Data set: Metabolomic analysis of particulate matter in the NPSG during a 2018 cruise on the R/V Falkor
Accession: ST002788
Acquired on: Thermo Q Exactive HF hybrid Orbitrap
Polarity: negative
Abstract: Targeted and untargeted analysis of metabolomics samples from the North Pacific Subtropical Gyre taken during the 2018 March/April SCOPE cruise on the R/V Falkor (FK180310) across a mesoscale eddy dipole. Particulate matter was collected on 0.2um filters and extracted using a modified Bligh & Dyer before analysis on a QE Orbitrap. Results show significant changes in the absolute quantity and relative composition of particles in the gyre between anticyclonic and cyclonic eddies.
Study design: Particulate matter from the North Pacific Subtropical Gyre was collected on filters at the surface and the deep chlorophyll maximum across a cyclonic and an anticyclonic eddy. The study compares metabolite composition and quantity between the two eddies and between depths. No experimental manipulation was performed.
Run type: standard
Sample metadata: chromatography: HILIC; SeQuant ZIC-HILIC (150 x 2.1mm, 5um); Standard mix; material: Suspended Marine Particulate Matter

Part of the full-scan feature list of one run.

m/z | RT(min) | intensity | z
152.046 | 0.08 | 5.9e5 | -
138.030 | 0.08 | 5.5e5 | -
75.008 | 0.08 | 5.3e5 | -
96.008 | 0.08 | 5.2e5 | -
94.029 | 0.08 | 5.2e5 | -
74.024 | 0.08 | 5.2e5 | -
140.046 | 0.08 | 5.1e5 | -
114.018 | 0.08 | 4.2e5 | -
173.082 | 0.08 | 3.6e5 | -
96.959 | 0.08 | 3.1e5 | -
154.061 | 0.08 | 2.9e5 | -
159.030 | 0.08 | 2.8e5 | -
72.008 | 0.08 | 2.7e5 | -
100.003 | 0.08 | 2.6e5 | -
169.051 | 0.08 | 2.5e5 | -
183.067 | 0.08 | 2.5e5 | -
94.913 | 0.08 | 2.1e5 | -
96.911 | 0.08 | 1.9e5 | -
87.019 | 0.08 | 1.2e5 | -
88.003 | 0.08 | 1.0e5 | -
73.016 | 0.10 | 1.3e5 | -
155.035 | 0.12 | 1.9e5 | -
228.932 | 0.14 | 5.9e5 | -
138.909 | 0.14 | 3.4e5 | -
178.902 | 0.14 | 2.2e5 | -
139.937 | 0.14 | 2.0e5 | -
120.056 | 0.16 | 5.5e5 | -
99.925 | 0.16 | 5.1e5 | -
118.926 | 0.16 | 4.1e5 | -
134.035 | 0.16 | 3.8e5 | -
118.040 | 0.16 | 3.5e5 | -
135.894 | 0.16 | 2.1e5 | -
65.013 | 0.19 | 5.1e5 | -
61.017 | 0.19 | 4.9e5 | -
233.103 | 0.19 | 9.8e4 | -
227.400 | 0.21 | 1.7e5 | -
111.019 | 0.21 | 1.2e5 | -
128.034 | 0.22 | 1.4e5 | -
61.004 | 0.22 | 1.4e5 | -
80.964 | 0.24 | 4.0e5 | -
133.051 | 0.24 | 3.3e5 | -
157.015 | 0.25 | 1.3e5 | -
89.060 | 0.25 | 1.2e5 | -
195.905 | 0.27 | 3.5e5 | -
199.097 | 0.27 | 1.1e5 | -
227.394 | 0.29 | 2.0e5 | -
214.080 | 0.29 | 1.1e5 | -
85.028 | 0.30 | 2.2e5 | -
127.039 | 0.30 | 1.9e5 | -
61.009 | 0.30 | 1.8e5 | -
60.974 | 0.30 | 1.7e5 | -
101.023 | 0.32 | 2.5e5 | -
143.107 | 0.32 | 2.4e5 | -
171.067 | 0.33 | 3.7e5 | -
144.056 | 0.33 | 1.9e5 | -
162.066 | 0.33 | 1.7e5 | -
192.911 | 0.33 | 1.7e5 | -
172.976 | 0.33 | 1.3e5 | -
121.028 | 0.33 | 1.1e5 | -
61.004 | 0.35 | 2.1e5 | -
185.154 | 0.35 | 1.5e5 | -
72.008 | 0.35 | 1.4e5 | -
187.097 | 0.35 | 1.4e5 | -
134.960 | 0.35 | 1.1e5 | -
347.172 | 0.37 | 1.5e5 | -
235.119 | 0.37 | 1.5e5 | -
201.113 | 0.37 | 1.2e5 | -
165.077 | 0.38 | 9.9e4 | -
210.078 | 0.38 | 9.4e4 | -
154.086 | 0.38 | 8.5e4 | -
134.035 | 0.40 | 3.9e5 | -
110.035 | 0.40 | 2.2e5 | -
95.024 | 0.40 | 1.8e5 | -
271.119 | 0.41 | 1.6e5 | -
61.027 | 0.45 | 2.5e5 | -
331.176 | 0.45 | 1.0e5 | -
73.028 | 0.46 | 2.9e5 | -
273.098 | 0.46 | 1.3e5 | -
257.103 | 0.46 | 1.2e5 | -
134.981 | 0.46 | 1.0e5 | -
105.045 | 0.48 | 4.8e5 | -
130.040 | 0.48 | 4.1e5 | -
333.156 | 0.48 | 2.3e5 | -
122.035 | 0.48 | 2.1e5 | -
189.077 | 0.48 | 1.8e5 | -
90.009 | 0.48 | 1.6e5 | -
146.035 | 0.48 | 1.2e5 | -
99.019 | 0.49 | 1.8e5 | -
96.056 | 0.49 | 1.5e5 | -
84.008 | 0.49 | 1.3e5 | -
213.073 | 0.49 | 1.2e5 | -
117.091 | 0.52 | 1.6e5 | -
173.082 | 0.52 | 1.3e5 | -
115.039 | 0.54 | 1.6e5 | -
60.870 | 0.57 | 6.4e5 | -
61.002 | 0.57 | 3.8e5 | -
227.201 | 0.57 | 1.3e5 | -
375.203 | 0.57 | 1.0e5 | -
263.114 | 0.57 | 9.7e4 | -
335.172 | 0.59 | 1.6e5 | -
